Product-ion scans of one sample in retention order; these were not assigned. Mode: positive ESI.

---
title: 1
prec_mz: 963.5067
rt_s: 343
mz: [492.249, 494.247, 493.251, 495.251, 496.259]
intensity: [100, 43, 39, 14, 4]

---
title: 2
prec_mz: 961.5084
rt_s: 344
mz: [492.249, 494.247, 493.252, 495.250]
intensity: [100, 35, 20, 12]

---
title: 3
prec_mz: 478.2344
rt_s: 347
mz: [478.233, 408.090, 416.136, 426.272, 476.265, 153.014, 267.122, 162.014, 247.139, 275.123, 449.277, 288.923, 409.292, 423.254, 475.372, 108.087, 442.106, 456.186, 136.079, 225.112, 260.196, 380.014]
intensity: [100, 7, 6, 6, 6, 6, 6, 5, 5, 5, 5, 5, 5, 5, 5, 5, 5, 5, 5, 5, 5, 5]

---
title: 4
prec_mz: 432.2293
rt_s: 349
mz: [432.228, 226.953, 158.926, 356.213, 362.202, 297.241, 183.114, 241.163, 333.161, 354.316, 393.147, 410.138, 400.269, 272.236, 314.218, 263.104, 316.830, 428.406, 296.209, 343.150, 196.096, 380.142]
intensity: [100, 1, 1, 1, 1, 1, 1, 1, 1, 1, 1, 1, 1, 1, 1, 1, 1, 1, 1, 1, 1, 1]

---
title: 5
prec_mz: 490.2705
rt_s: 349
mz: [490.270, 149.055, 365.153, 426.260, 488.302, 442.194, 274.143, 488.259, 191.066, 331.184, 174.901, 194.134, 461.253, 279.197, 383.160, 201.048, 383.213, 172.052, 429.177, 464.241, 401.030, 387.110]
intensity: [100, 8, 7, 5, 5, 4, 4, 4, 4, 4, 4, 4, 4, 4, 4, 4, 4, 3, 3, 3, 3, 3]

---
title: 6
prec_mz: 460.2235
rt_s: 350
mz: [460.223, 426.223, 437.049, 119.090, 276.190, 424.179, 254.900, 408.227, 210.042, 218.053, 343.142, 171.150, 189.161, 195.042, 257.084, 306.140, 314.878, 346.198, 423.184, 202.045, 266.930, 442.231]
intensity: [100, 8, 6, 6, 6, 5, 5, 5, 5, 5, 5, 5, 5, 5, 5, 5, 5, 5, 5, 5, 5, 5]

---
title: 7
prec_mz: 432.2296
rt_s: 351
mz: [432.229, 249.114]
intensity: [100, 1]

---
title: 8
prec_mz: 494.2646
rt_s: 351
mz: [494.264, 492.255, 149.058, 491.271, 167.068, 462.234, 279.211, 189.169, 464.230, 404.282, 448.189, 278.208, 444.229, 334.138, 459.348, 434.237, 242.059, 408.258, 226.115, 96.044, 182.035, 211.058]
intensity: [100, 64, 14, 10, 9, 8, 6, 6, 6, 5, 5, 5, 4, 4, 4, 4, 4, 4, 4, 4, 4, 4]

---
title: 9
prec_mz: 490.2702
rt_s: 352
mz: [490.269, 488.250, 404.283, 365.151, 442.197, 278.211, 292.069, 146.029, 364.831, 323.677, 165.103, 221.232, 358.289, 200.087, 304.165, 397.844, 235.132, 460.199, 488.293, 384.144, 148.075, 149.061]
intensity: [100, 6, 4, 4, 4, 4, 4, 4, 3, 3, 3, 3, 3, 3, 3, 3, 3, 3, 3, 3, 3, 3]

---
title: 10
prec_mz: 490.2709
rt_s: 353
mz: [490.270, 488.293, 419.171, 444.212, 462.236, 383.164, 110.099, 264.132, 192.107, 263.072, 263.973, 426.260, 208.034, 205.188, 55.025, 145.066, 474.743, 252.122, 251.090, 417.696, 487.319, 488.248]
intensity: [100, 2, 1, 1, 1, 1, 1, 1, 1, 1, 1, 1, 1, 1, 1, 1, 1, 1, 1, 1, 1, 1]

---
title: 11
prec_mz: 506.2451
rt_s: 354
mz: [506.243, 504.285, 504.243, 254.100, 135.118, 402.158, 492.751, 288.922, 317.138, 473.219, 246.167, 410.009, 177.052, 228.080, 290.057, 122.062, 355.152, 358.915, 394.225, 416.355, 495.662, 461.168]
intensity: [100, 13, 11, 7, 7, 7, 7, 7, 7, 7, 6, 6, 6, 6, 6, 6, 6, 6, 6, 6, 6, 6]

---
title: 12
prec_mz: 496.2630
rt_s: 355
mz: [493.270, 494.262, 494.292, 496.261, 134.065, 448.231, 166.089, 149.066, 265.103, 278.208, 494.569, 222.955, 344.153, 360.927, 447.233, 82.055, 401.261, 133.099, 179.073, 398.094, 150.106, 243.831]
intensity: [100, 54, 49, 15, 7, 7, 6, 6, 6, 6, 6, 6, 6, 6, 6, 5, 5, 5, 5, 5, 5, 5]

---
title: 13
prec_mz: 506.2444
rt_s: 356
mz: [506.244, 184.049, 438.236, 91.053, 294.086, 327.145, 504.256, 360.179, 252.052, 284.885, 283.114, 374.283, 387.263, 410.275, 434.230, 462.686, 369.093, 311.115, 207.062, 436.205, 260.160, 370.229]
intensity: [100, 7, 6, 6, 6, 6, 6, 6, 5, 5, 5, 5, 5, 5, 5, 5, 5, 5, 5, 5, 4, 4]

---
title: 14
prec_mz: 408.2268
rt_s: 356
mz: [408.225, 378.218, 405.259, 406.266, 166.091, 111.019, 246.095, 405.698, 154.045, 172.060, 212.217, 107.089, 309.173, 152.019, 174.047, 368.883, 224.089, 389.228, 293.084, 300.368, 168.953, 263.124]
intensity: [100, 23, 20, 13, 11, 11, 11, 11, 9, 9, 9, 9, 9, 9, 9, 9, 9, 9, 8, 8, 8, 8]

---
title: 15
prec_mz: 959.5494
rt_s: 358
mz: [490.271, 492.268, 491.273, 493.269]
intensity: [100, 40, 32, 9]

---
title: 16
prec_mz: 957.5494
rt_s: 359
mz: [490.270, 492.268, 491.273, 493.272]
intensity: [100, 29, 23, 5]

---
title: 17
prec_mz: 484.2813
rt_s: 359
mz: [452.254, 468.290, 484.283, 454.250, 453.254, 246.089, 155.029, 438.259, 470.283, 199.049, 436.258, 201.045, 481.284, 453.127, 455.254, 146.097, 200.045, 217.040, 230.095, 248.085, 452.153, 249.092]
intensity: [100, 47, 43, 35, 34, 28, 21, 20, 19, 17, 17, 14, 14, 13, 13, 12, 12, 12, 12, 12, 12, 11]

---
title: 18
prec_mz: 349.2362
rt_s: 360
mz: [349.235, 347.216, 233.090, 347.138, 181.124, 203.039, 256.061, 250.935, 291.237, 277.176, 255.069, 307.255, 245.986]
intensity: [100, 14, 9, 9, 8, 8, 8, 7, 7, 7, 7, 7, 7]

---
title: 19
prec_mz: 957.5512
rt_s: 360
mz: [490.269, 492.268, 491.273, 493.270]
intensity: [100, 46, 38, 9]

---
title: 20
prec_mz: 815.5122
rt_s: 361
mz: [815.511, 240.999, 497.223, 377.095, 534.258, 428.188, 440.099, 492.276, 550.724, 676.857, 552.163, 558.165, 158.072, 446.148, 634.767, 803.290, 134.072, 141.089, 248.213, 460.224, 743.450, 760.408]
intensity: [100, 10, 9, 9, 8, 8, 8, 8, 8, 8, 8, 8, 8, 8, 8, 8, 7, 7, 7, 7, 7, 7]

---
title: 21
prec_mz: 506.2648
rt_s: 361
mz: [506.264, 504.256, 434.247, 470.284, 377.208, 164.106, 478.266, 192.103, 180.019, 50.011, 107.088, 377.342, 136.114, 358.079, 208.106, 210.111, 133.993, 177.095, 455.162, 149.094, 294.192, 490.502]
intensity: [100, 2, 1, 1, 1, 1, 1, 1, 1, 1, 1, 1, 1, 1, 1, 1, 1, 1, 1, 1, 1, 1]

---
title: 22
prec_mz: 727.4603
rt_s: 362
mz: [727.458, 353.167, 635.273, 495.769, 419.194, 455.272, 574.310, 365.139, 282.907, 480.270, 518.146, 488.793, 478.340, 506.266, 235.129, 465.254, 494.263, 533.352, 696.877, 355.872, 462.241, 469.283]
intensity: [100, 11, 9, 8, 8, 7, 7, 7, 7, 7, 7, 6, 6, 6, 6, 6, 6, 6, 6, 6, 6, 6]

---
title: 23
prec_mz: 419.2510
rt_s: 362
mz: [386.267, 419.247, 417.259, 148.074, 184.054, 387.276, 202.093, 390.253, 215.090, 373.175, 414.923, 180.116, 350.234, 319.161, 408.210, 136.944, 195.181, 187.118, 321.133, 359.209, 378.201, 167.023]
intensity: [100, 59, 27, 19, 19, 13, 12, 11, 10, 10, 10, 10, 10, 9, 9, 9, 9, 9, 9, 9, 9, 9]

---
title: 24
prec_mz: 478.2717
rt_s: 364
mz: [478.272, 442.291, 475.757, 476.763]
intensity: [100, 1, 1, 1]

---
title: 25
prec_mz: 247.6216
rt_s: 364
mz: [241.115, 214.079, 233.111, 103.064, 204.078, 147.022, 177.029, 199.050, 145.002, 224.093, 242.116, 163.000, 232.110, 156.042, 181.028, 197.073, 245.069, 245.097, 147.116, 132.991]
intensity: [100, 40, 36, 35, 33, 31, 31, 31, 30, 28, 28, 27, 27, 26, 26, 26, 26, 25, 25, 24]

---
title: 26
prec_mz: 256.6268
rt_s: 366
mz: [147.077, 240.096, 238.157, 241.104, 189.163, 249.108, 250.104, 212.182, 234.111, 137.096, 231.101, 245.125, 165.128, 188.987, 215.981, 239.096, 131.045, 159.046, 168.953, 157.090, 191.181, 139.962]
intensity: [100, 88, 73, 69, 67, 65, 65, 63, 62, 61, 61, 61, 60, 60, 60, 60, 57, 57, 57, 56, 56, 55]

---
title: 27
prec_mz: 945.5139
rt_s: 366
mz: [490.234, 492.232, 478.269, 491.236, 493.231, 479.273, 480.266]
intensity: [100, 28, 23, 22, 10, 8, 5]

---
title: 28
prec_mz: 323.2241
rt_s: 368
mz: [291.196, 292.200, 273.186, 305.210, 223.134, 237.052, 277.156, 93.073, 121.068, 172.125, 145.110, 161.133, 205.123, 303.171, 321.155, 135.090, 153.095, 167.927, 121.103, 189.135, 185.112, 107.087]
intensity: [100, 40, 33, 22, 17, 13, 12, 12, 10, 10, 10, 10, 9, 9, 9, 9, 9, 9, 9, 9, 8, 8]

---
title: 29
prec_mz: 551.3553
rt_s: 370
mz: [551.354, 548.315, 491.282, 390.233, 210.120, 366.220, 428.242, 230.122, 326.205, 265.132, 287.157, 549.310, 303.164, 417.058, 470.260, 506.238, 163.074, 227.125, 513.297, 138.975, 306.088, 434.997]
intensity: [100, 13, 10, 8, 8, 7, 7, 7, 7, 7, 7, 7, 6, 6, 6, 6, 6, 6, 6, 6, 6, 6]

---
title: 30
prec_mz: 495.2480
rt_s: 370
mz: [492.263, 492.238, 493.236, 493.271, 495.251, 242.052, 493.324, 323.899, 95.089, 242.107, 146.075, 373.364, 285.063, 491.997, 179.108, 226.954, 483.253, 147.084, 418.070, 163.074, 463.225, 97.067]
intensity: [100, 80, 75, 35, 31, 12, 10, 8, 8, 8, 7, 7, 7, 7, 7, 7, 7, 6, 6, 6, 6, 6]

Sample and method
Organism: Cyanobacteria
Acquired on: maXis
Preparation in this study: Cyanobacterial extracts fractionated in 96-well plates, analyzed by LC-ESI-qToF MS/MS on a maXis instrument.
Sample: method: LC-ESI-qToF MS/MS, maXis
Project: Cyanobacteria
